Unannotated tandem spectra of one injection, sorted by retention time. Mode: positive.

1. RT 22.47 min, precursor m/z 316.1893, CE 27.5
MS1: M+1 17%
63.045   3; 91.952   12; 233.854   4;
256.263   5; 316.189   100

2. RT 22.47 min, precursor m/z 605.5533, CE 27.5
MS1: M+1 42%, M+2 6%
67.891   31; 83.086   38; 91.952   100;
93.037   91; 95.086   38; 281.222   35;
345.924   34

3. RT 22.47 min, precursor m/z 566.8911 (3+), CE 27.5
132.801   45; 140.341   47; 158.684   56;
180.466   56; 181.199   60; 193.805   65;
226.952   84; 228.977   67; 243.915   72;
263.788   66; 281.144   64; 291.218   71;
354.403   69; 987.845   99; 1374.890   100

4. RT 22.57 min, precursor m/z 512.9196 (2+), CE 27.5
91.951   100; 172.980   40; 212.797   39;
234.269   36; 241.136   44; 318.822   41;
463.851   40

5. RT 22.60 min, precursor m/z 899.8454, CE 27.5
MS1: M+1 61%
71.086   12; 91.948   13; 91.954   22;
116.052   9; 293.127   7; 531.443   13;
573.365   9; 790.129   9; 899.843   100

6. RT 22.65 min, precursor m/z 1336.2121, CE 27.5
140.136   80; 178.120   90; 220.147   78;
305.000   89; 563.843   86; 567.800   93;
651.101   94; 651.204   100

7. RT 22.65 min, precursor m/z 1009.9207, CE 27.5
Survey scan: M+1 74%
91.953   67; 119.907   13; 229.220   12;
326.776   14; 536.260   13; 765.762   13;
1009.911   100

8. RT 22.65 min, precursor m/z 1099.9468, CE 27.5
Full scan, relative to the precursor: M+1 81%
91.954   100; 120.906   31; 140.012   31;
269.227   39; 815.669   60; 843.702   59

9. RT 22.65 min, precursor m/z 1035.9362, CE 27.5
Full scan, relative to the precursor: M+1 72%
91.949   71; 91.955   53; 265.995   23;
493.361   25; 529.367   22; 621.155   30;
779.744   30; 1035.926   100

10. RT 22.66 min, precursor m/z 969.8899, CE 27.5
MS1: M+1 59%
91.953   100; 105.121   20; 107.139   21;
180.936   21; 403.470   25; 463.127   27;
476.106   20; 489.844   22; 559.120   25;
626.370   22; 672.153   24

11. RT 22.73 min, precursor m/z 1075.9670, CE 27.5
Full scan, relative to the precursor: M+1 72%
91.953   71; 174.915   14; 444.429   15;
563.351   15; 793.705   19; 904.055   16;
1075.965   100

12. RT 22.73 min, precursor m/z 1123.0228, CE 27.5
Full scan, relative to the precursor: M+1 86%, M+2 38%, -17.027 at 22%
91.950   65; 95.086   51; 107.086   33;
119.833   28; 121.102   55; 177.164   100;
215.223   27; 267.974   30; 289.020   28;
428.999   29; 501.824   30; 800.975   46

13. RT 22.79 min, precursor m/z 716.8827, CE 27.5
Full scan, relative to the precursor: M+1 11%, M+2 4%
91.948   100; 91.954   74; 96.890   46;
226.227   39; 226.953   68; 593.398   46

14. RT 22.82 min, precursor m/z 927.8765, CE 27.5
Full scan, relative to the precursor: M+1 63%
71.086   7; 91.948   14; 91.954   15;
559.472   48; 927.872   100

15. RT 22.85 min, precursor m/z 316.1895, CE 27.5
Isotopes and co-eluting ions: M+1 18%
91.952   12; 102.893   3; 256.264   6;
316.189   100

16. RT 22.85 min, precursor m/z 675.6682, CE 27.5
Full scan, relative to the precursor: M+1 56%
57.071   85; 71.086   80; 79.027   52;
85.102   59; 91.953   100; 161.984   48;
487.455   55; 587.125   58

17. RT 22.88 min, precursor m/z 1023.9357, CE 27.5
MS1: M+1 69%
91.950   24; 121.007   7; 152.836   7;
236.109   8; 250.284   8; 340.109   8;
458.757   7; 659.463   9; 754.964   8;
982.968   9; 1023.934   100

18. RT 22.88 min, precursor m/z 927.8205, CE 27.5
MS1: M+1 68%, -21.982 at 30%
71.958   11; 73.898   11; 91.952   77;
110.036   14; 149.009   14; 155.174   11;
229.003   13; 243.013   12; 405.896   14;
409.943   15; 422.037   14; 532.083   16;
559.471   100

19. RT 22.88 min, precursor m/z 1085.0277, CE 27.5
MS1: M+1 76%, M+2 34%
91.949   100; 91.955   66; 95.086   37;
305.836   32; 785.732   87

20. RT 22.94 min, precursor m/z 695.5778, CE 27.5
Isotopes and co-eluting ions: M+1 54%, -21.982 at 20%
91.948   53; 91.953   100; 97.047   27;
159.071   35; 261.138   31; 327.230   76;
404.797   37; 695.571   83

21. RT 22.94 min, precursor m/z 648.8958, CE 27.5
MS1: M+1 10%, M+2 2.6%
57.040   44; 91.949   100; 91.954   74;
273.210   54; 279.331   72; 621.351   74;
643.658   71

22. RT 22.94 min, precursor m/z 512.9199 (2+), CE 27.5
73.202   36; 75.770   31; 91.951   100;
94.445   33; 100.479   39; 128.096   43;
163.136   35; 198.451   36; 204.189   40;
237.518   41; 361.671   46; 978.115   42

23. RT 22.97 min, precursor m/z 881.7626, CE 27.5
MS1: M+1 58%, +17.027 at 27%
75.081   26; 91.111   21; 91.950   100;
152.123   22; 177.925   20; 446.959   25;
603.123   24; 881.753   48

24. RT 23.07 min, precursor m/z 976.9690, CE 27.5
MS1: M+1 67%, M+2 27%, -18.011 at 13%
71.086   91; 85.102   89; 91.948   100;
91.954   99; 248.312   49; 387.117   51

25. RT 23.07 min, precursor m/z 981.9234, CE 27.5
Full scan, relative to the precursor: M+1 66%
91.949   17; 91.954   18; 226.952   11;
249.258   12; 513.580   14; 552.554   14;
852.035   13; 981.920   100

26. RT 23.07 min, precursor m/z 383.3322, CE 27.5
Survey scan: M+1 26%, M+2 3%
81.070   9; 91.951   4; 119.120   3;
137.822   3; 285.250   3; 285.346   3;
376.339   3; 383.332   100

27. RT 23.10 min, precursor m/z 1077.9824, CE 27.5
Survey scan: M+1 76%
91.949   13; 91.955   13; 184.076   6;
287.869   5; 408.804   5; 469.283   5;
549.488   7; 599.502   7; 795.707   8;
1025.321   6; 1077.979   100

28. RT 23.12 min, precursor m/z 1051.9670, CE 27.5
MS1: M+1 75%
90.976   9; 91.953   39; 523.479   11;
545.452   16; 634.351   9; 660.536   8;
767.707   10; 773.734   13; 775.856   9;
795.706   9; 939.815   9; 1000.152   10;
1051.961   100

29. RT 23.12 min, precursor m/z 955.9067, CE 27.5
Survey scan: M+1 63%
71.086   9; 81.960   9; 91.950   21;
219.802   9; 406.323   10; 812.682   10;
955.904   100

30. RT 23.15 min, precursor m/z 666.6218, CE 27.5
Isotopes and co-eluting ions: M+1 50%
91.953   100; 363.400   24; 433.471   28;
504.836   23

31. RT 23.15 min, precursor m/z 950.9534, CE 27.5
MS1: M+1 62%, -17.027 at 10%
66.032   42; 71.086   81; 75.029   44;
85.102   100; 91.953   99; 240.969   76;
346.829   55; 547.289   47; 610.329   59

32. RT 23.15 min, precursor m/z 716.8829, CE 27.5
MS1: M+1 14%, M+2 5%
76.015   23; 77.027   26; 91.952   100;
226.954   41; 234.086   26; 240.967   43;
506.940   27; 703.473   32

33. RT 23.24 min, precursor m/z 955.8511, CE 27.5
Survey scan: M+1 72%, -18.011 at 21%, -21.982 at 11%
90.005   12; 91.948   18; 91.954   40;
109.037   10; 198.221   11; 233.771   12;
382.096   11; 467.518   12; 587.502   100;
955.848   71

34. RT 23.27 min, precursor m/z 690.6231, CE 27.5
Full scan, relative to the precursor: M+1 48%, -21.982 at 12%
66.059   57; 91.951   100; 111.117   63;
154.002   82

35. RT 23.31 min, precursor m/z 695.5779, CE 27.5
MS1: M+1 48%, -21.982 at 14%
57.891   27; 66.993   31; 74.077   31;
91.949   46; 91.954   90; 171.801   36;
327.231   100; 601.008   35; 609.482   38;
617.411   39; 638.376   34; 695.571   85

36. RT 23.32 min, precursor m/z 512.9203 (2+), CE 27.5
72.981   35; 80.805   39; 91.950   100;
106.855   46; 136.409   39; 148.028   46;
175.783   38; 873.598   39

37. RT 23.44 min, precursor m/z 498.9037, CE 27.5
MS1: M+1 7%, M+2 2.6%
54.522   48; 64.689   52; 75.240   50;
77.592   48; 77.775   51; 91.948   59;
91.953   100; 407.648   58; 481.560   55

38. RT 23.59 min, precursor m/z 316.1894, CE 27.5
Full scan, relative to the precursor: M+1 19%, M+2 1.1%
55.905   3; 64.891   2; 65.048   3;
66.068   2; 91.952   10; 203.102   3;
236.045   3; 260.128   4; 316.189   100

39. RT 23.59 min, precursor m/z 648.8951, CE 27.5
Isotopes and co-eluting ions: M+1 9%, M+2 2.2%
77.090   40; 91.951   100; 140.056   40;
157.881   53; 372.156   44

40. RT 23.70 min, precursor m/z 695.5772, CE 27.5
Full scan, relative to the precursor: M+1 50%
52.896   21; 91.954   71; 318.667   39;
327.230   100; 553.177   33; 584.165   34;
695.578   79

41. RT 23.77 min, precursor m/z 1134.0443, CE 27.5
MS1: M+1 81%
91.951   89; 161.144   13; 214.852   14;
526.334   17; 777.499   16; 877.793   23;
1123.400   18; 1134.044   100

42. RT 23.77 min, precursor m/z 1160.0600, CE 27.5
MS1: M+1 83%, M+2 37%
90.079   16; 91.952   100; 256.004   17;
537.679   16; 1160.071   76

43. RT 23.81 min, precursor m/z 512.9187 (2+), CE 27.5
91.952   100; 166.234   35; 177.983   27;
252.725   28; 344.772   32; 398.177   32;
406.096   30; 876.512   33

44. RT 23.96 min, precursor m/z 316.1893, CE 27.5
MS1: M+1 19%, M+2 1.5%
163.096   3; 192.170   3; 256.265   5;
260.127   5; 316.190   100

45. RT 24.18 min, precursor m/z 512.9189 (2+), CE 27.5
91.950   100; 91.955   56; 94.013   50;
98.569   56; 151.165   46; 184.635   55;
240.969   63; 287.245   58; 306.794   50;
767.057   60; 861.938   58

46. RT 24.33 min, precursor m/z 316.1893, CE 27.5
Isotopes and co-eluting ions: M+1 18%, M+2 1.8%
56.943   3; 58.665   2; 61.808   3;
67.332   2; 316.189   100

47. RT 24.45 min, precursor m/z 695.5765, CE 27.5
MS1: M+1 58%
52.967   25; 76.872   28; 91.950   95;
174.223   28; 255.960   31; 277.145   36;
327.231   100; 386.791   29; 695.573   62

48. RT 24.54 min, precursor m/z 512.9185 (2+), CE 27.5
81.171   40; 89.490   38; 91.954   100;
201.809   40; 202.371   50; 245.253   39;
295.748   48; 309.906   43

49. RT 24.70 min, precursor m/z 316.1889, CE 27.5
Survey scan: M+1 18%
122.151   3; 129.090   3; 256.264   4;
260.128   7; 280.049   3; 280.710   3;
288.941   3; 316.189   100

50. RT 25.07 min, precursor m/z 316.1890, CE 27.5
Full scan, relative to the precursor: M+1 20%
91.951   6; 120.901   3; 139.834   3;
256.265   5; 260.126   5; 316.189   100

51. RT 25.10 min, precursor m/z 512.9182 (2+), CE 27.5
77.731   37; 91.952   100; 92.779   35;
101.402   38; 110.523   43; 339.796   47;
359.256   42; 541.637   43

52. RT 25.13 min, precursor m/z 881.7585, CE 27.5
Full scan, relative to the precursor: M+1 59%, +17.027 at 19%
91.948   66; 91.954   92; 291.711   47;
292.324   44; 340.027   45; 387.682   39;
460.085   42; 528.005   41; 787.789   56;
881.765   100

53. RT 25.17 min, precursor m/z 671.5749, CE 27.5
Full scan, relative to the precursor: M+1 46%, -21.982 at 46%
91.952   100; 214.873   29; 377.116   33;
653.001   28

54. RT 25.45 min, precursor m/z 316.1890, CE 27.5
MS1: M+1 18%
91.948   3; 91.953   7; 175.869   3;
252.172   3; 256.265   4; 260.126   5;
283.132   3; 316.189   100

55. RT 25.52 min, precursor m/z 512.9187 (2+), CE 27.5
91.948   75; 91.954   100; 105.405   55;
111.663   57; 154.370   49; 226.952   67;
240.968   95; 614.304   57

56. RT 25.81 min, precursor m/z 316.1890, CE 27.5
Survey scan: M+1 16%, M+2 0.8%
50.915   2; 91.954   4; 147.114   3;
256.264   7; 259.121   3; 305.016   3;
316.189   100

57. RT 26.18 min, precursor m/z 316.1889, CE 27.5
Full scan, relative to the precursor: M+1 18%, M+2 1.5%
91.951   6; 256.264   4; 260.126   4;
316.189   100

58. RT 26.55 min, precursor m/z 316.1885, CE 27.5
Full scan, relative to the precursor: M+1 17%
91.950   4; 256.264   8; 260.127   4;
316.189   100

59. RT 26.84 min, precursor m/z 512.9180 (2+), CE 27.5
91.952   100; 98.791   38; 111.088   43;
607.300   60

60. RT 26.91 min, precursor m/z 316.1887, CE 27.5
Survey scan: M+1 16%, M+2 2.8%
74.997   3; 91.952   5; 127.850   4;
204.794   3; 253.203   4; 256.264   4;
260.125   5; 316.189   100

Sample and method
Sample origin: Mus musculus
MS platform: Thermo Q Exactive Orbitrap
Treatment: vehicle
Material: blood plasma
Medium: linoleic acid-enriched diet
Sample: sample source: Plasma; diet: LA
Dataset: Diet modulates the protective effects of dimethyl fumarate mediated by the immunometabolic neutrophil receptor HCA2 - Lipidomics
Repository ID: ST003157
